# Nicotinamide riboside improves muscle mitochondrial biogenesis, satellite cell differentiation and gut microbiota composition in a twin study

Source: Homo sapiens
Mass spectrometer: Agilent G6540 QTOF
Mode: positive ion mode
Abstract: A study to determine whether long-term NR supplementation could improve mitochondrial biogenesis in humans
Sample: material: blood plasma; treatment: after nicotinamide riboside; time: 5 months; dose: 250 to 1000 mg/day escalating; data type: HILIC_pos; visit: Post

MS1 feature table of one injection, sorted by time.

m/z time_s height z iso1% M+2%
260.043 213 5.2e2 - - -
308.114 213 4.1e2 - - -
376.298 213 1.8e3 - - -
337.143 213 1.8e3 - - -
146.081 213 1.2e3 - - -
283.007 213 1.1e3 - - -
312.155 213 1.0e3 - - -
470.578 213 8.6e2 - - -
992.101 213 8.5e2 - - -
1008.074 213 8.3e2 - - -
435.180 213 7.5e2 - - -
618.443 213 6.6e2 - - -
322.716 213 6.4e2 - - -
522.355 213 6.0e2 - - -
1004.080 213 5.9e2 - - -
1012.068 213 5.0e2 - - -
271.972 213 4.2e2 - - -
990.102 214 7.9e2 - - -
217.002 214 6.5e2 - - -
391.287 214 6.1e2 - - -
758.569 214 6.0e2 1 53 -
234.222 214 5.7e2 - - -
542.514 214 5.7e2 - - -
273.740 214 5.5e2 - - -
322.287 214 5.4e2 - - -
364.146 214 5.3e2 - - -
109.076 214 4.8e2 - - -
297.242 214 4.5e2 - - -
262.254 214 3.8e2 - - -
301.119 214 1.3e3 - - -
276.195 214 1.1e3 - - -
275.733 214 6.4e2 - - -
396.646 214 6.0e2 - - -
392.652 214 4.5e2 - - -
786.202 214 4.1e2 - - -
225.034 215 1.1e3 - - -
226.179 215 7.0e2 - - -
246.784 215 6.9e2 - - -
796.784 215 6.2e2 - - -
859.573 215 6.1e2 - - -
544.510 215 6.0e2 - - -
546.508 215 6.0e2 - - -
184.047 215 5.4e2 - - -
219.067 215 5.4e2 - - -
794.787 215 5.3e2 - - -
346.133 215 5.3e2 - - -
322.960 215 5.2e2 - - -
694.377 215 5.2e2 - - -
162.128 215 4.7e2 - - -
101.060 215 4.5e2 - - -
786.279 215 4.3e2 - - -
601.470 215 4.2e2 - - -
504.207 215 4.2e2 - - -
968.211 215 3.9e2 - - -
383.385 216 2.2e3 - - -
496.421 216 1.9e3 - - -
199.132 216 8.5e2 - - -
798.783 216 6.1e2 - - -
815.714 216 5.9e2 - - -
266.105 216 5.6e2 - - -
242.224 216 5.1e2 - - -
139.050 216 5.0e2 - - -
290.904 216 4.7e2 - - -
996.097 216 4.4e2 - - -
282.279 216 4.0e2 - - -
694.370 216 3.7e2 - - -
394.649 216 8.7e2 - - -
524.372 216 7.1e2 - - -
675.675 216 6.3e2 - - -
994.099 216 6.3e2 - - -
195.147 216 4.8e2 - - -
525.138 216 4.7e2 - - -
155.117 216 4.5e2 - - -
466.583 216 4.0e2 - - -
299.139 217 1.1e3 - - -
615.088 217 8.9e2 - - -
318.719 217 7.1e2 - - -
472.576 217 6.1e2 - - -
620.439 217 5.9e2 - - -
800.777 217 4.5e2 - - -
538.536 217 4.3e2 - - -
692.376 217 4.2e2 - - -
364.341 217 1.5e3 1 30 -
468.580 217 7.9e2 - - -
428.336 217 7.6e2 - - -
338.145 217 6.4e2 - - -
322.283 217 6.3e2 - - -
323.049 217 4.8e2 - - -
371.253 217 4.4e2 - - -
372.273 217 4.3e2 - - -
229.199 217 4.3e2 - - -
483.124 217 3.8e2 - - -
819.711 218 7.5e2 - - -
305.046 218 6.3e2 - - -
257.222 218 4.3e2 - - -
189.056 218 4.3e2 - - -
168.123 218 4.1e2 - - -
213.143 218 4.0e2 - - -
396.354 218 4.0e2 - - -
320.717 219 9.8e2 - - -
378.327 219 7.1e2 - - -
520.340 219 7.1e2 - - -
842.637 219 5.6e2 - - -
324.711 219 5.4e2 - - -
279.029 219 5.0e2 - - -
289.293 219 5.0e2 - - -
446.133 219 4.3e2 - - -
976.128 219 4.3e2 - - -
196.023 219 1.1e3 - - -
537.536 219 9.1e2 - - -
615.486 219 6.6e2 - - -
193.142 219 5.6e2 - - -
222.113 219 5.4e2 - - -
565.567 219 5.1e2 - - -
497.344 219 4.8e2 - - -
584.473 220 1.1e3 - - -
244.192 220 9.6e2 - - -
428.383 220 5.2e2 - - -
224.130 220 5.1e2 - - -
347.316 220 4.2e2 - - -
172.851 220 3.7e2 - - -
124.087 220 2.3e3 - - -
452.394 220 2.2e3 - - -
469.392 220 8.0e2 - - -
375.098 220 7.8e2 - - -
322.713 220 6.9e2 - - -
350.109 220 6.3e2 - - -
226.182 220 5.6e2 - - -
821.706 220 5.2e2 - - -
602.470 220 4.1e2 - - -
644.494 221 7.6e2 - - -
276.196 221 6.6e2 - - -
199.127 221 6.0e2 - - -
199.064 221 5.8e2 - - -
170.854 221 5.1e2 - - -
440.377 221 3.8e2 - - -
483.408 222 1.4e3 - - -
273.049 222 1.4e3 - - -
308.296 222 1.3e3 - - -
131.118 222 1.2e3 - - -
227.172 222 1.0e3 - - -
350.114 222 6.0e2 - - -
251.184 222 5.9e2 - - -
282.146 222 5.7e2 - - -
402.098 222 5.5e2 - - -
346.072 222 4.1e2 - - -
331.061 222 3.8e2 - - -
300.204 222 3.7e2 - - -
614.483 222 1.4e3 - - -
136.112 222 1.4e3 - - -
395.356 222 1.2e3 - - -
122.081 222 1.1e3 - - -
409.371 222 6.9e2 - - -
288.229 222 6.4e2 - - -
262.252 222 5.1e2 - - -
234.219 222 5.0e2 - - -
243.137 222 4.5e2 - - -
229.193 222 3.9e2 - - -
663.454 223 1.9e3 - - -
571.461 223 9.4e2 - - -
181.133 223 5.1e2 - - -
283.176 223 4.9e2 - - -
195.148 223 4.5e2 - - -
139.050 223 4.1e2 - - -
251.153 223 3.8e2 - - -
206.190 223 3.7e2 - - -
363.310 224 8.0e2 - - -
385.347 224 6.8e2 - - -
316.321 224 5.6e2 - - -
142.096 224 4.1e2 - - -
454.372 224 4.0e2 - - -
497.424 224 7.1e2 - - -
351.330 224 6.4e2 - - -
203.065 224 5.8e2 - - -
224.129 224 4.8e2 - - -
244.787 225 5.7e2 - - -
185.165 225 4.5e2 - - -
213.197 225 3.9e2 - - -
616.466 225 3.9e2 - - -
181.170 225 3.9e2 - - -
196.147 225 3.7e2 - - -
707.491 225 8.6e2 - - -
312.325 225 8.2e2 - - -
133.105 225 4.7e2 - - -
59.060 225 4.3e2 - - -
164.074 226 1.6e3 - - -
202.917 226 9.1e2 - - -
378.323 226 6.1e2 - - -
155.118 226 4.7e2 - - -
168.121 226 3.7e2 - - -
284.295 227 2.3e3 1 26 -
237.232 227 6.8e2 - - -
272.233 227 6.3e2 - - -
114.091 227 5.1e2 - - -
422.346 227 5.0e2 - - -
347.313 227 4.3e2 - - -
732.538 227 4.1e2 - - -
109.076 227 6.7e2 - - -
672.524 227 6.1e2 - - -
358.092 227 5.3e2 - - -
309.297 227 4.4e2 - - -
156.114 227 4.1e2 - - -
281.088 227 3.8e2 - - -
512.415 228 2.2e3 - - -
453.397 228 8.0e2 - - -
702.532 228 5.7e2 - - -
708.496 228 5.6e2 - - -
288.290 228 1.7e3 - - -
336.313 228 1.3e3 - - -
377.326 228 1.3e3 - - -
147.049 228 8.3e2 - - -
333.299 228 8.2e2 - - -
172.097 228 6.2e2 - - -
145.075 229 4.8e2 - - -
615.490 229 4.3e2 - - -
157.170 230 4.3e2 - - -
256.174 230 3.7e2 - - -
380.337 230 2.0e3 - - -
128.073 230 6.0e2 - - -
226.160 231 1.2e3 - - -
391.343 231 6.1e2 - - -
111.091 231 5.2e2 - - -
528.431 231 4.7e2 - - -
113.107 231 1.7e3 - - -
243.287 231 8.2e2 - - -
230.186 231 7.0e2 - - -
234.223 231 5.2e2 - - -
175.107 231 4.9e2 - - -
166.084 232 1.2e3 - - -
309.179 232 5.2e2 - - -
223.216 232 4.8e2 - - -
325.153 233 5.6e2 - - -
128.070 233 5.4e2 - - -
181.133 233 3.8e2 - - -
425.366 233 6.9e2 - - -
229.197 233 5.3e2 - - -
746.563 233 4.2e2 - - -
394.319 233 4.0e2 - - -
422.349 234 3.9e2 - - -
350.326 235 2.1e3 - - -
227.173 235 9.6e2 - - -
181.169 235 5.4e2 - - -
439.382 235 1.4e3 - - -
153.138 235 4.4e2 - - -
200.128 236 9.1e2 - - -
382.379 236 5.5e2 - - -
408.368 236 2.0e3 - - -
600.469 236 1.1e3 - - -
199.127 236 4.8e2 - - -
675.673 236 4.6e2 - - -
384.348 237 1.1e3 - - -
141.066 237 6.8e2 - - -
200.130 237 6.3e2 - - -
98.918 237 5.0e2 - - -
252.205 237 4.2e2 - - -
708.502 237 4.0e2 - - -
394.313 237 3.9e2 - - -
540.446 238 1.5e3 - - -
556.442 238 1.4e3 - - -
365.344 238 6.2e2 - - -
585.475 238 5.2e2 - - -
659.512 238 4.4e2 - - -
122.080 238 4.4e2 - - -
257.223 238 4.1e2 - - -
300.201 238 3.9e2 - - -
327.201 238 3.8e2 - - -
308.295 238 1.4e3 - - -
158.153 238 8.3e2 - - -
285.299 238 5.2e2 - - -
208.135 238 5.2e2 - - -
193.143 238 4.9e2 - - -
272.233 238 4.6e2 - - -
90.935 238 4.2e2 - - -
243.205 238 4.2e2 - - -
570.457 239 2.2e3 - - -
122.061 239 1.3e3 - - -
391.285 239 8.5e2 1 42 -
114.065 239 5.0e2 - - -
538.535 239 4.7e2 - - -
145.984 239 4.4e2 - - -
664.455 239 9.4e2 - - -
217.118 239 6.5e2 - - -
179.091 239 5.7e2 - - -
150.127 239 5.3e2 - - -
347.316 239 4.2e2 - - -
142.096 239 4.1e2 - - -
228.196 240 1.8e3 - - -
96.922 240 7.5e2 - - -
497.425 240 6.0e2 - - -
223.153 240 4.7e2 - - -
143.082 240 4.2e2 - - -
629.499 240 4.0e2 - - -
322.285 241 8.5e2 - - -
266.223 241 8.3e2 - - -
381.339 241 4.4e2 - - -
498.401 241 4.0e2 - - -
290.285 241 4.3e2 - - -
541.450 242 8.0e2 - - -
454.375 242 5.2e2 - - -
262.254 242 5.0e2 - - -
185.167 242 3.9e2 - - -
243.288 242 1.1e3 - - -
171.149 242 4.6e2 - - -
672.528 242 4.4e2 - - -
139.123 244 1.5e3 - - -
203.064 244 7.5e2 - - -
391.345 244 4.8e2 - - -
157.098 245 1.2e3 - - -
204.170 245 5.3e2 - - -
234.221 245 5.1e2 - - -
615.486 246 6.5e2 - - -
118.607 246 4.1e2 - - -
513.418 246 7.0e2 - - -
285.300 246 5.5e2 - - -
153.139 246 5.4e2 - - -
188.141 246 4.2e2 - - -
199.180 247 4.8e2 - - -
304.175 247 4.2e2 - - -
192.138 247 2.0e3 - - -
227.175 247 1.1e3 - - -
453.345 247 5.3e2 - - -
155.118 247 4.7e2 - - -
143.117 248 1.0e3 - - -
195.185 248 5.6e2 - - -
197.128 248 4.9e2 - - -
184.136 248 4.5e2 - - -
601.474 248 4.1e2 - - -
628.498 249 6.7e2 - - -
378.322 249 5.7e2 - - -
680.514 249 4.4e2 - - -
672.520 249 4.1e2 - - -
152.071 249 8.4e2 - - -
283.174 249 5.0e2 - - -
193.144 250 4.2e2 - - -
209.136 250 3.9e2 - - -
175.072 250 1.1e3 - - -
679.512 250 1.0e3 - - -
185.165 251 6.3e2 - - -
924.018 251 4.2e2 - - -
382.376 251 3.8e2 - - -
724.506 252 7.4e2 - - -
409.371 252 5.2e2 - - -
396.353 252 3.9e2 - - -
658.510 252 1.1e3 1 40 -
210.161 252 5.7e2 - - -
145.985 252 5.3e2 - - -
181.133 252 4.6e2 - - -
174.124 253 1.0e3 - - -
212.175 253 5.6e2 - - -
243.134 253 5.5e2 - - -
211.142 253 4.3e2 - - -
212.145 253 9.6e2 - - -
312.326 253 9.2e2 - - -
226.024 253 7.3e2 - - -
237.232 253 7.2e2 - - -
425.364 253 5.6e2 - - -
295.211 253 5.2e2 - - -
440.383 253 4.7e2 - - -
210.051 254 8.8e2 - - -
103.054 254 8.3e2 - - -
497.426 254 7.5e2 - - -
256.174 254 5.9e2 - - -
246.111 254 4.6e2 - - -
131.049 255 2.1e3 - - -
149.060 255 2.0e3 1 16 -
258.109 255 1.1e3 - - -
828.532 255 9.1e2 - - -
242.223 255 7.5e2 - - -
496.339 255 7.4e2 - - -
312.159 255 6.8e2 - - -
408.180 255 6.8e2 - - -
282.278 255 6.1e2 - - -
565.567 255 5.9e2 - - -
126.067 255 5.6e2 - - -
350.111 255 4.2e2 - - -
391.342 255 6.3e2 - - -
195.149 255 6.3e2 - - -
111.055 255 4.1e2 - - -
382.379 256 8.2e2 - - -
184.142 256 4.8e2 - - -
257.222 256 4.8e2 - - -
125.090 256 4.1e2 - - -
309.228 256 3.9e2 - - -
557.443 257 5.7e2 - - -
229.196 257 4.6e2 - - -
202.179 257 4.1e2 - - -
336.319 257 6.7e2 - - -
312.231 257 4.5e2 - - -
364.143 257 4.2e2 - - -
394.164 258 6.3e2 - - -
364.308 258 4.6e2 - - -
167.155 258 3.9e2 - - -
358.093 258 3.7e2 - - -
114.056 258 1.5e3 - - -
794.549 258 8.1e2 1 81 -
336.313 258 7.7e2 - - -
156.113 258 6.1e2 - - -
408.178 259 8.9e2 - - -
312.157 259 7.8e2 - - -
363.310 259 5.6e2 - - -
